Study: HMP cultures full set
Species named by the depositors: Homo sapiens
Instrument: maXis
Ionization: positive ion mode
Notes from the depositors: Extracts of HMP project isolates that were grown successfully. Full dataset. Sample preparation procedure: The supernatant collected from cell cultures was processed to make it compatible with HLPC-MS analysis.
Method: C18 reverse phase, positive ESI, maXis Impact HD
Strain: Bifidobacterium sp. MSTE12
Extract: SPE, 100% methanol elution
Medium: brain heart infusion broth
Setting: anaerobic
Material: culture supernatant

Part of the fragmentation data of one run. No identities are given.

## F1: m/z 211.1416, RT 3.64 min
211.1428 ... 999
183.1535 ... 94
168.1324 ... 63
166.0443 ... 68
155.1489 ... 63
155.1071 ... 86
139.0384 ... 94
138.1064 ... 63
123.0143 ... 106
114.0852 ... 111
108.0421 ... 49
98.0591 ... 71
86.0959 ... 68
84.9547 ... 49

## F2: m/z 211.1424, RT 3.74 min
211.1412 ... 999
201.0992 ... 134
187.1157 ... 110
183.1469 ... 87
180.1091 ... 67
156.1532 ... 110
154.0789 ... 98
153.0614 ... 67
144.0060 ... 114
111.0594 ... 83
86.0924 ... 193

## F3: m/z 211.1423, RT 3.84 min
211.1414 ... 999
188.0131 ... 80
183.1517 ... 278
167.0085 ... 46
164.9837 ... 80
155.1499 ... 122
153.0640 ... 97
131.9279 ... 114
125.0742 ... 72
114.0864 ... 139
90.9051 ... 67
86.0897 ... 126
84.9565 ... 105

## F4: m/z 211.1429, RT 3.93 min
211.1398 ... 999
183.2124 ... 40
183.1640 ... 45
168.0760 ... 54
167.0806 ... 73
154.0729 ... 71
153.0653 ... 62
137.9892 ... 83
133.0637 ... 50
114.0896 ... 62
98.0574 ... 78
90.9016 ... 54
86.0960 ... 163
83.0474 ... 76

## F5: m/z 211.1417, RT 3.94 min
211.1420 ... 999
204.9759 ... 63
185.1752 ... 71
184.1538 ... 55
183.1485 ... 55
154.0735 ... 120
151.0352 ... 58
141.0990 ... 55
114.0675 ... 63
113.0317 ... 60
110.0621 ... 52
101.0587 ... 84
98.0588 ... 71
91.0466 ... 94

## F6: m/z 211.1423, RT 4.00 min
211.1412 ... 999
193.1068 ... 67
172.0936 ... 82
168.9218 ... 67
168.1393 ... 121
157.0997 ... 73
154.0734 ... 76
151.9954 ... 85
149.9397 ... 85
140.9570 ... 67
138.1250 ... 82
114.0918 ... 79
99.0845 ... 97
86.0924 ... 137

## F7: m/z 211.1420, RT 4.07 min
211.1405 ... 999
195.0662 ... 41
186.0821 ... 59
167.0508 ... 62
153.0602 ... 44
150.9693 ... 64
140.8646 ... 74
126.1380 ... 72
116.9853 ... 74
114.0911 ... 67
98.0567 ... 193
86.0932 ... 182
84.9583 ... 67

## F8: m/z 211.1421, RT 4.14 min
211.1433 ... 999
209.1200 ... 65
204.9939 ... 93
200.9969 ... 57
188.0018 ... 150
180.1057 ... 81
154.0750 ... 102
153.0773 ... 97
130.9959 ... 110
128.9810 ... 118
115.9995 ... 73
110.0603 ... 85
86.0949 ... 394
84.9590 ... 130

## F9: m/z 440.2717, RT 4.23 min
393.7485 ... 95
351.6684 ... 81
344.9031 ... 104
340.8851 ... 86
301.2634 ... 118
299.2544 ... 999
261.9117 ... 115
249.0128 ... 83
246.0438 ... 95
140.1459 ... 83
138.1523 ... 92
123.1206 ... 86
116.0720 ... 86
95.0844 ... 83

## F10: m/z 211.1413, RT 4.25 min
211.1428 ... 999
208.0302 ... 37
205.0654 ... 58
188.0226 ... 46
177.1615 ... 49
165.9973 ... 51
155.9676 ... 46
154.0740 ... 102
142.0158 ... 44
139.0024 ... 54
125.9821 ... 49
86.0931 ... 178
84.9534 ... 44

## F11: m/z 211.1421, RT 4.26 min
211.1404 ... 999
185.1629 ... 102
183.1570 ... 149
183.1372 ... 132
152.9488 ... 106
150.9346 ... 72
144.0720 ... 145
124.0847 ... 81
99.9895 ... 102
98.0561 ... 238
98.0384 ... 77
90.9436 ... 77
86.0925 ... 204
86.0630 ... 145

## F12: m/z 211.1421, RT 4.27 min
211.1427 ... 999
200.1069 ... 125
165.0667 ... 77
155.0181 ... 110
154.0677 ... 88
153.0644 ... 51
145.9971 ... 103
136.0014 ... 103
98.0592 ... 253
86.0869 ... 70

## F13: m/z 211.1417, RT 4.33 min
211.1453 ... 999
196.0410 ... 82
193.1595 ... 96
186.9994 ... 123
183.1507 ... 319
159.0112 ... 146
150.0622 ... 132
139.1147 ... 137
136.9361 ... 114
131.9272 ... 96
114.0893 ... 100
98.0600 ... 547
87.1040 ... 78
86.0936 ... 319

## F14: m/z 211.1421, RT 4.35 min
211.1424 ... 999
176.9487 ... 130
151.0478 ... 103
148.9903 ... 87
143.9445 ... 111
138.1246 ... 87
134.1154 ... 103
98.0583 ... 296
92.0471 ... 99
86.0949 ... 320

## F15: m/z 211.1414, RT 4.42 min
211.1407 ... 999
192.0987 ... 100
183.1495 ... 105
139.1114 ... 125
130.9971 ... 186
98.9732 ... 120
98.0571 ... 105
90.9014 ... 115
86.0932 ... 125
74.9294 ... 146

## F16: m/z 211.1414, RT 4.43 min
211.1408 ... 999
183.1468 ... 69
182.0435 ... 101
175.0928 ... 88
154.0609 ... 45
149.0577 ... 66
147.9440 ... 74
133.0168 ... 56
127.9329 ... 69
125.9850 ... 58
84.9564 ... 48

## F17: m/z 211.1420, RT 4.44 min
211.1398 ... 999
198.0991 ... 141
186.9651 ... 87
184.1792 ... 116
155.1556 ... 104
154.0674 ... 182
150.1299 ... 87
140.9736 ... 75
136.0838 ... 79
125.9884 ... 137
98.0571 ... 91
97.1067 ... 95
94.0665 ... 87
86.0960 ... 129

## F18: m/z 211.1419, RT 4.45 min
211.1431 ... 999
196.0404 ... 52
168.9502 ... 58
168.1429 ... 86
155.1276 ... 52
155.0666 ... 75
154.0760 ... 193
143.9964 ... 63
129.0981 ... 58
125.9858 ... 88
114.0881 ... 124
99.0845 ... 61
97.9871 ... 88
86.0953 ... 237

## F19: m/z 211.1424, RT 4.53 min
211.1408 ... 999
207.0379 ... 125
183.1488 ... 137
183.0329 ... 49
176.9546 ... 80
156.1502 ... 68
143.9899 ... 65
140.1490 ... 114
137.0985 ... 72
86.0962 ... 186

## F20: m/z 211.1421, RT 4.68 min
211.1422 ... 999
183.1499 ... 75
183.1297 ... 83
168.0457 ... 118
165.1687 ... 52
154.0759 ... 69
149.9243 ... 40
144.9514 ... 43
121.0660 ... 72
113.0334 ... 52
98.0535 ... 81
90.9046 ... 49
86.0973 ... 63

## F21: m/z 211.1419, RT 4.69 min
211.1454 ... 999
205.0327 ... 42
183.1481 ... 51
154.0676 ... 125
127.0029 ... 95
117.0665 ... 68
98.0596 ... 172
85.0970 ... 71
84.9576 ... 152

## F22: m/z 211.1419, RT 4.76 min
193.0851 ... 409
183.1456 ... 999
171.9069 ... 363
168.0849 ... 454
165.0164 ... 522
155.0858 ... 409
154.0736 ... 522
137.0668 ... 590
131.9310 ... 931
127.0910 ... 272
98.0586 ... 590
87.0848 ... 363

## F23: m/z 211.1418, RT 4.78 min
211.1421 ... 999
188.0207 ... 56
160.8966 ... 44
155.1518 ... 87
154.0762 ... 78
133.0762 ... 81
114.0918 ... 81
113.9632 ... 53
98.0581 ... 193
86.0936 ... 65

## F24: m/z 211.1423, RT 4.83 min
211.1401 ... 999
192.9415 ... 89
192.1003 ... 100
189.9760 ... 81
186.9592 ... 89
183.0214 ... 81
179.9585 ... 108
162.9043 ... 116
154.0713 ... 100
148.0812 ... 73
127.9775 ... 69
86.0965 ... 131
81.0727 ... 135

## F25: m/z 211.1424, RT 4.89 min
211.1413 ... 999
200.0019 ... 88
183.1461 ... 50
155.1560 ... 76
154.0719 ... 76
152.1076 ... 126
149.0938 ... 109
143.9900 ... 71
131.9295 ... 76
123.0438 ... 134
110.0430 ... 80
86.0936 ... 143

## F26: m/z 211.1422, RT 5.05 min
211.1400 ... 999
185.1655 ... 58
168.0485 ... 102
156.1552 ... 85
152.0727 ... 85
143.9938 ... 116
138.1240 ... 75
98.0611 ... 184
97.0594 ... 65
86.0924 ... 197

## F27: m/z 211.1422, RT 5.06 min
211.1411 ... 999
195.0661 ... 78
193.1330 ... 44
185.0489 ... 72
173.9880 ... 63
168.9430 ... 44
155.1604 ... 147
154.0781 ... 34
115.0954 ... 50
115.0012 ... 78
107.9711 ... 44
98.0592 ... 78
86.0924 ... 229

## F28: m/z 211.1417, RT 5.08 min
211.1422 ... 999
197.1283 ... 85
183.1493 ... 109
175.9075 ... 139
175.0890 ... 159
172.0170 ... 144
169.0357 ... 124
158.0912 ... 139
132.9783 ... 94
125.9802 ... 109
113.0671 ... 134
110.0577 ... 80
98.0583 ... 234
86.0922 ... 229

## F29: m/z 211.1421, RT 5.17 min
211.1396 ... 999
195.1708 ... 135
177.0303 ... 97
172.9482 ... 97
166.1212 ... 89
155.0004 ... 93
153.0613 ... 186
142.9632 ... 97
138.1238 ... 93
132.0030 ... 85
110.0581 ... 106
98.0545 ... 106
97.9950 ... 119
86.0945 ... 182

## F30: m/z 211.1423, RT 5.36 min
211.1401 ... 999
185.1558 ... 102
178.1092 ... 47
175.0073 ... 97
170.9859 ... 97
169.0447 ... 80
168.1266 ... 59
167.0332 ... 114
155.1524 ... 55
154.0748 ... 110
127.1359 ... 140
98.0565 ... 271
86.0866 ... 148

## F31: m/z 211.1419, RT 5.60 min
211.1424 ... 999
187.1192 ... 133
186.9607 ... 90
183.1562 ... 61
168.1407 ... 195
154.0681 ... 173
124.0079 ... 112
118.0591 ... 43
114.0885 ... 97
113.0183 ... 108
98.0570 ... 332
88.9495 ... 65
86.0950 ... 195
76.9262 ... 83

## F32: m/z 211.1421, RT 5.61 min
211.1441 ... 999
205.0354 ... 45
187.1190 ... 72
154.0711 ... 152
111.0891 ... 51
102.9673 ... 69
86.0945 ... 39
83.9740 ... 78
82.0253 ... 86
81.0671 ... 54

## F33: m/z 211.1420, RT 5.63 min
211.1431 ... 999
183.1410 ... 127
170.9537 ... 59
169.1382 ... 103
158.9997 ... 111
152.0840 ... 123
147.0007 ... 67
127.0849 ... 87
114.0887 ... 210
98.0553 ... 71
86.0951 ... 127

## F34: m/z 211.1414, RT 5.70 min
211.1417 ... 999
191.0411 ... 116
183.1455 ... 86
143.9970 ... 90
140.0151 ... 112
139.1235 ... 138
128.9931 ... 86
114.0877 ... 75
98.0572 ... 217
86.0950 ... 97
84.9590 ... 64

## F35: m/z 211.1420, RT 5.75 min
211.1420 ... 999
183.1477 ... 215
170.9610 ... 72
165.1026 ... 139
123.0905 ... 99
123.0678 ... 103
98.0668 ... 157
86.0958 ... 148

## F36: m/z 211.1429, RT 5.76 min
211.1403 ... 999
193.0758 ... 69
176.1205 ... 87
168.0421 ... 91
155.0678 ... 103
152.0926 ... 50
138.1241 ... 91
133.9285 ... 78
99.9886 ... 72
98.0606 ... 72
96.0810 ... 97
86.0949 ... 156
84.0062 ... 100
80.9405 ... 56

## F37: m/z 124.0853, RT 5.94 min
124.0846 ... 999
115.9396 ... 120
84.9581 ... 98

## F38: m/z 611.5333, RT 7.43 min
611.5332 ... 999
594.5248 ... 29
593.5226 ... 82
387.3194 ... 45
370.3109 ... 65
369.3087 ... 235
353.2888 ... 24
352.2878 ... 66
351.2981 ... 212
333.2890 ... 20
237.2180 ... 37
133.0939 ... 25
116.0682 ... 85
115.0842 ... 350

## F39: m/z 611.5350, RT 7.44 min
611.5345 ... 999
594.5295 ... 25
593.5211 ... 74
387.3194 ... 45
370.3114 ... 47
369.3106 ... 208
352.2849 ... 75
351.2987 ... 249
333.2878 ... 22
237.2184 ... 75
133.0951 ... 49
116.0684 ... 102
115.0842 ... 307
113.0690 ... 27

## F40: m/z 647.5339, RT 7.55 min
647.5333 ... 999
627.5521 ... 148
626.5549 ... 470
625.5512 ... 922
608.5573 ... 65
607.5408 ... 89
405.3137 ... 51
401.3347 ... 79
384.3320 ... 101
383.3263 ... 206
366.3042 ... 115
365.3137 ... 312
233.2168 ... 53
137.0661 ... 215

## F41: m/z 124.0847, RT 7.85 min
124.0859 ... 999
116.9688 ... 86
115.9620 ... 34
83.0578 ... 58

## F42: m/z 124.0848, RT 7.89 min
124.0872 ... 999
107.0555 ... 79
98.0748 ... 39
84.1150 ... 17
84.0707 ... 28

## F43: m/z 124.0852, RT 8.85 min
124.0845 ... 999
83.0630 ... 18

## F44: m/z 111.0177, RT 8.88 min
106.0144 ... 184
105.9863 ... 92
98.0162 ... 184
97.0069 ... 511
88.0029 ... 999
78.9996 ... 231

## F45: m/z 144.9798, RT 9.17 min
144.9811 ... 99
133.9533 ... 80
131.9611 ... 322
123.9616 ... 124
121.9631 ... 999
102.0682 ... 78

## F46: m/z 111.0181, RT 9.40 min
106.0113 ... 280
100.9934 ... 140
98.0017 ... 225
97.0083 ... 864
93.0326 ... 90
93.0000 ... 125
89.9977 ... 135
89.0002 ... 325
88.0018 ... 999
79.9927 ... 90
78.9981 ... 300

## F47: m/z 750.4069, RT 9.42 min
750.4099 ... 47
712.3832 ... 138
711.3769 ... 401
710.3810 ... 499
709.3767 ... 999
696.3438 ... 36
695.3505 ... 46
694.3541 ... 38
693.3521 ... 148
487.1798 ... 38
473.1497 ... 40
331.1379 ... 36
219.0907 ... 94
175.1092 ... 36

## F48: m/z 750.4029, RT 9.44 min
713.3783 ... 65
712.3724 ... 188
711.3792 ... 434
710.3771 ... 389
709.3773 ... 999
696.3472 ... 65
695.3326 ... 65
693.3511 ... 160
471.1473 ... 69
431.1114 ... 50
333.0613 ... 65
331.1450 ... 92
219.0928 ... 131
190.8993 ... 62

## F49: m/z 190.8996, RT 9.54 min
190.8996 ... 999
184.0625 ... 363
170.1115 ... 318
166.1238 ... 749
162.0955 ... 386
150.0777 ... 454
149.0792 ... 568
111.0512 ... 307

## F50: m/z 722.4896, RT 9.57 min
686.4367 ... 296
685.4343 ... 999
664.4573 ... 188
663.4514 ... 482
608.3911 ... 52
607.3902 ... 146
551.3282 ... 69
496.2715 ... 75
495.2639 ... 353
440.2041 ... 55
439.2020 ... 238
383.1426 ... 107
327.0750 ... 158
251.0440 ... 53

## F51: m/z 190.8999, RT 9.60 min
190.9016 ... 999
184.9513 ... 369
183.1380 ... 383
178.1324 ... 369
167.0869 ... 547
166.0971 ... 397
165.0901 ... 410
164.1487 ... 397
130.0642 ... 451

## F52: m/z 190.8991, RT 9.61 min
190.9016 ... 999
186.0292 ... 378
184.9874 ... 540
183.1340 ... 364
183.1132 ... 405
179.1083 ... 378
177.1037 ... 635
169.0968 ... 391
162.0550 ... 378

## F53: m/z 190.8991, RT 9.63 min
190.9003 ... 999
180.1202 ... 487
179.1192 ... 439
164.1212 ... 329
78.9749 ... 378

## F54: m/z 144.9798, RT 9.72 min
144.9804 ... 191
131.9603 ... 999
123.9568 ... 89
121.9639 ... 975

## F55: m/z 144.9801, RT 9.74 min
144.9801 ... 568
135.9694 ... 56
133.9614 ... 84
131.9602 ... 586
123.9668 ... 54
121.9642 ... 999
108.9501 ... 80

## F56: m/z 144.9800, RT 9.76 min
144.9839 ... 138
131.9590 ... 736
123.9601 ... 71
121.9653 ... 999
114.9427 ... 71
86.0930 ... 69

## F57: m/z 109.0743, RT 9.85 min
109.0762 ... 999
97.9981 ... 96
97.0083 ... 222
78.9981 ... 130

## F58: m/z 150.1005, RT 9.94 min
150.0993 ... 999
134.0616 ... 53
123.0906 ... 57
111.0649 ... 47
110.0594 ... 60
109.0756 ... 94
94.0672 ... 41
93.0530 ... 66
92.9004 ... 79
92.0450 ... 72
80.9477 ... 44

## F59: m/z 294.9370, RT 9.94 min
293.2034 ... 150
293.1360 ... 130
258.1321 ... 77
254.2912 ... 77
254.2521 ... 87
253.1112 ... 127
226.9513 ... 100
202.0768 ... 84
178.0707 ... 80
158.9624 ... 428
147.0049 ... 77
123.0390 ... 94
111.1177 ... 74
90.9755 ... 999

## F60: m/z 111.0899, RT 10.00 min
111.0897 ... 999
93.0426 ... 41
88.0023 ... 103
